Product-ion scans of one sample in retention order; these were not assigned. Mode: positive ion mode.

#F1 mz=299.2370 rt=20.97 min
285.1482; 21
282.2040; 25
281.2232; 51
280.1598; 33
271.0971; 34
270.1351; 39
268.0749; 33
263.2243; 28
263.0468; 22
240.1360; 26
184.9969; 18
153.0861; 30
130.0592; 28
127.0741; 20
119.1149; 37
117.0674; 55
111.0605; 30
109.1062; 35
107.0839; 32
105.0633; 100
103.0516; 30
91.0493; 81

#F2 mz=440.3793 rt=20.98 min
438.3008; 18
425.3359; 8
424.3087; 9
422.2670; 6
407.2973; 8
387.3289; 26
385.2843; 9
371.3118; 6
370.3165; 24
369.3143; 100
368.3025; 11
367.2993; 10
357.2574; 6
352.3081; 6
351.4340; 6
351.3027; 49
133.1116; 7
121.0971; 7
119.0794; 14
107.0798; 6
105.0683; 13
95.0815; 12

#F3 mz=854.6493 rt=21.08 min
839.6423; 4
495.3126; 5
466.3303; 6
441.2984; 10
439.3647; 6
438.3468; 18
437.3416; 49
436.3350; 100
421.3064; 5
406.2916; 5
401.3091; 5
385.2956; 13
384.2895; 18
383.2954; 51
367.2989; 5
366.2819; 7
365.2822; 15
280.0951; 4

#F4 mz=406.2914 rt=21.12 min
406.2928; 100
404.2470; 2
390.2079; 2
389.2951; 2
387.3065; 2
378.1411; 2
373.2736; 7
369.2681; 3
356.2743; 2
355.2617; 23
348.2458; 2
345.2323; 2
337.2460; 6
319.2425; 2
309.2240; 2
290.1202; 2
287.2043; 3
275.2446; 2
270.1748; 2
263.1734; 2
119.0846; 3
115.0637; 2

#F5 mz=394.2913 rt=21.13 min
394.2899; 100
392.3682; 13
392.1485; 9
377.1576; 10
376.2570; 15
370.1404; 9
360.1855; 13
357.1229; 12
352.0299; 10
350.1509; 15
330.1815; 11
313.1929; 9
310.0839; 12
307.2254; 10
296.2190; 9
293.2324; 12
288.1011; 18
281.2072; 9
119.0325; 8
114.0824; 11
107.0793; 17
92.0227; 9

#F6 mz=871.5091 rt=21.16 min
858.6988; 17
857.6922; 30
503.3659; 18
463.2667; 26
458.2745; 17
454.2952; 64
441.2103; 21
439.3559; 29
438.3474; 71
437.3135; 27
436.3051; 100
428.9661; 16
394.2947; 17
385.3116; 35
384.3333; 36
383.3278; 97
367.3166; 49
366.3242; 16
365.3185; 46
311.1356; 21
309.1201; 79
295.2487; 20

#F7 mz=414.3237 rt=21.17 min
398.3457; 6
397.3066; 8
396.3046; 31
395.2838; 7
378.2968; 11
372.1650; 8
368.3082; 18
352.2895; 5
351.3100; 17
350.3029; 100
334.1205; 6
297.2673; 12
280.2241; 8
270.2320; 7
266.2163; 6
265.2208; 24
132.1009; 9
120.0838; 6
109.0962; 8
107.0904; 6
105.0683; 5
95.0859; 5

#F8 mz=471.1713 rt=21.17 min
469.3145; 98
468.3584; 50
451.3066; 51
435.2000; 49
425.2926; 59
423.3105; 67
420.3216; 69
419.2781; 54
416.3241; 94
411.1206; 47
396.1737; 64
371.2177; 49
338.1978; 48
331.1754; 66
318.2892; 46
315.2844; 53
309.2754; 47
293.2092; 75
129.0496; 100
115.0510; 51
96.0742; 46
95.0060; 48

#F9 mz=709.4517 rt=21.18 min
707.4623; 100
706.4859; 24
706.3146; 11
673.4366; 11
659.3785; 11
523.4712; 10
453.1788; 13
441.2128; 19
436.2980; 19
413.1674; 11
394.2961; 22
393.1967; 11
385.3010; 16
384.3322; 23
383.3295; 43
367.3073; 23
367.1353; 20
365.3158; 32
345.1637; 16
328.1381; 13
327.1434; 15
281.1015; 31

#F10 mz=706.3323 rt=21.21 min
706.3371; 76
704.4528; 33
703.4722; 41
634.4094; 18
517.2288; 45
500.2319; 18
499.2201; 35
476.2800; 20
436.2896; 18
431.2001; 54
413.1814; 51
395.2950; 34
394.2930; 72
383.3256; 70
365.2589; 20
354.3561; 18
346.1608; 19
345.1489; 61
335.2208; 23
328.1481; 30
327.1399; 100
315.2145; 19

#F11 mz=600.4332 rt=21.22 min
600.4324; 14
598.5020; 10
584.4073; 14
583.3987; 19
565.3754; 8
545.4219; 6
530.4156; 6
424.2283; 6
401.3307; 10
383.3275; 15
365.3239; 12
365.1678; 7
355.2932; 7
318.2245; 6
306.2127; 7
293.2024; 8
279.1923; 6
275.1790; 10
119.0820; 6
107.0864; 6
102.0569; 7
101.0559; 100

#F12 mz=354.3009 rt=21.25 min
352.2322; 79
321.2576; 53
312.2496; 47
311.3144; 59
310.3037; 44
299.1324; 52
285.2089; 51
283.2003; 41
271.1011; 38
257.0327; 58
156.0740; 45
146.0597; 39
144.0382; 41
132.0976; 100
129.0764; 60
117.0749; 39
114.0348; 58
110.0900; 52
109.0888; 69
105.0632; 44
97.0992; 56
90.0553; 51

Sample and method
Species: Bacteria (unidentified marine isolate)
Acquired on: micrOTOF-Q II
Material: bacterial culture extract
Insecticidal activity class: C
Medium: A1 liquid medium
Method: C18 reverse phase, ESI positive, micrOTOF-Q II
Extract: ethyl acetate
Title: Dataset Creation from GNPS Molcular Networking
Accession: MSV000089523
